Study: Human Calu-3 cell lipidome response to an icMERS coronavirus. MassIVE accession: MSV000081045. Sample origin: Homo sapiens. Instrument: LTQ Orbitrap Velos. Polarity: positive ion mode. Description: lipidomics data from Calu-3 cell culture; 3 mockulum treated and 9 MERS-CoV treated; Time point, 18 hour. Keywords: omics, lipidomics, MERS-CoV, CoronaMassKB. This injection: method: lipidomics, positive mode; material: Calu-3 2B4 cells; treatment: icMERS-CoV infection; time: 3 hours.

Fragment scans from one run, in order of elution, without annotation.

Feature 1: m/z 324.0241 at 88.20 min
>70%: [306.2350]
30-70%: [263.2552 264.1470 305.2990 307.3237]
10-30%: [99.9765 165.1192 223.1219 226.1060 239.0225 262.1892 265.1571 266.1731 278.3411]
<10%: [125.9840 138.9570 152.1165 168.8590 176.9019 195.1510 203.0752 242.1057 250.1926 255.9846 279.3050 288.1377 296.6808 315.3220]

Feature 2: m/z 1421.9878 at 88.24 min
>70%: [1333.9375 1379.8740 1392.3042]
30-70%: [831.6156 847.7802 854.5297 1150.1819 1152.3071 1291.4110 1298.3699 1316.4628 1344.2819 1347.0098 1360.6429 1385.0675 1403.9996 1404.7980]
10-30%: [708.6722 923.1017 985.1803 1026.0652 1166.3528 1255.0437 1289.5662 1304.5485 1319.5800 1348.5432 1375.3058]

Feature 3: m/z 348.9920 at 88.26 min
>70%: [331.2313]
10-30%: [151.0831 195.1251 225.2542 247.1585 266.9528 277.1033 289.2941 332.2522]
<10%: [97.0540 155.1782 162.9927 177.9288 189.2227 209.1755 213.9430 219.2268 232.0891 233.0930 237.1018 257.2670 258.0623 265.2780 271.2822 287.2156 293.1219 317.2975 321.3858]

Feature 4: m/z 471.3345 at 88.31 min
>70%: [411.1836 453.4555]
30-70%: [270.2585 329.2633 330.2350 389.1745 413.3368 454.3281]
10-30%: [209.2477 211.1138 213.1598 253.1672 268.0851 271.2322 289.2492 339.1949 351.3315 359.2703 361.1176 367.1790 386.1945 387.2746 397.3064 412.3734 429.4144 435.9188 440.1871 452.1595]

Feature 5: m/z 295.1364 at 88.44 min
>70%: [178.9740 179.0270 277.2076]
30-70%: [95.0853 99.9458 109.1009 123.0415 137.0973 137.9998 180.9157 196.0595 209.8976 221.1173 235.1317 237.0576 237.1068 237.1465 249.1787 277.1400 277.1616 284.3065]
10-30%: [99.0457 134.9519 160.0893 187.7768]

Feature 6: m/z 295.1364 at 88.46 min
>70%: [277.2152]
10-30%: [179.1125 221.1803 235.1493 237.1594 239.1955]
<10%: [97.1121 118.9865 123.1026 125.0703 127.1630 137.1273 139.0049 147.1358 157.1351 159.1928 165.1332 177.2308 181.1193 191.1199 207.1232 209.1833 219.1766 223.2796 252.1322 253.2046 267.2878 278.1901]

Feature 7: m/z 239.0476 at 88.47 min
>70%: [179.0257]
30-70%: [197.0633 221.2166]
10-30%: [133.0577 151.1170 182.2242 193.2050 196.0837 203.1559 222.2082]
<10%: [71.0292 80.9975 114.9661 123.0111 125.1286 127.0162 137.0980 150.0841 164.1141 167.1522 169.1895 175.0694 177.0978 178.2075 181.1608 194.0584 195.0486 210.2057]

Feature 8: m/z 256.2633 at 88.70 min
>70%: [238.2406]
30-70%: [239.1962]
10-30%: [196.1193 213.9671]
<10%: [62.0267 71.0654 98.0574 109.0786 112.0320 113.1334 119.0965 138.1481 153.0235 156.1905 171.1889 174.0614 179.0945 181.2006 182.1064 186.1057 198.1130 202.1932 208.1043 210.1639 211.2284 212.9627 220.9105 222.1879]

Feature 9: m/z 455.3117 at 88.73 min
>70%: [437.3254]
30-70%: [325.2294 395.3045]
10-30%: [295.2724 315.3061 339.2642 367.2394 370.0795 371.3340 373.1654 397.3905 413.2672 419.2661 423.3416 438.3360 439.0131]
<10%: [198.9630 251.0596 261.1804 292.1414 329.3593 335.0195 381.1952 394.6512 396.3611 405.4282 411.3178 434.7989]

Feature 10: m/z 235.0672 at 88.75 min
>70%: [192.9313]
30-70%: [217.1197]
10-30%: [123.1152]
<10%: [106.0177 129.1040 138.0106 147.8668 149.1070 158.9626 175.0107 177.1949 179.1096 189.1328 193.9728 200.0398 203.0686 207.2043 218.0154 230.1102]

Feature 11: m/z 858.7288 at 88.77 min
>70%: [183.9788]
10-30%: [799.7918 840.3723 841.0237]
<10%: [309.3416 555.7668 561.6537 573.5508 574.7313 580.6091 594.4489 601.1233 602.0314 602.6994 673.5066 684.8018 707.6613 712.1118 717.7921 773.4847 776.8339 777.6072 786.6193 798.8185 800.7098 815.3604 841.9983 849.5560]

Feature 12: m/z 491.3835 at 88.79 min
>70%: [473.4482]
10-30%: [409.0315 431.2995 433.4087 474.3488 483.0567]
<10%: [255.0432 264.1042 270.1983 291.2985 327.2025 341.1852 344.1355 345.2745 347.3003 359.2209 377.2399 379.3297 389.3042 403.4276 417.2662 445.3664 449.4457 455.3978 456.2055 468.9186 475.1335 477.5854]
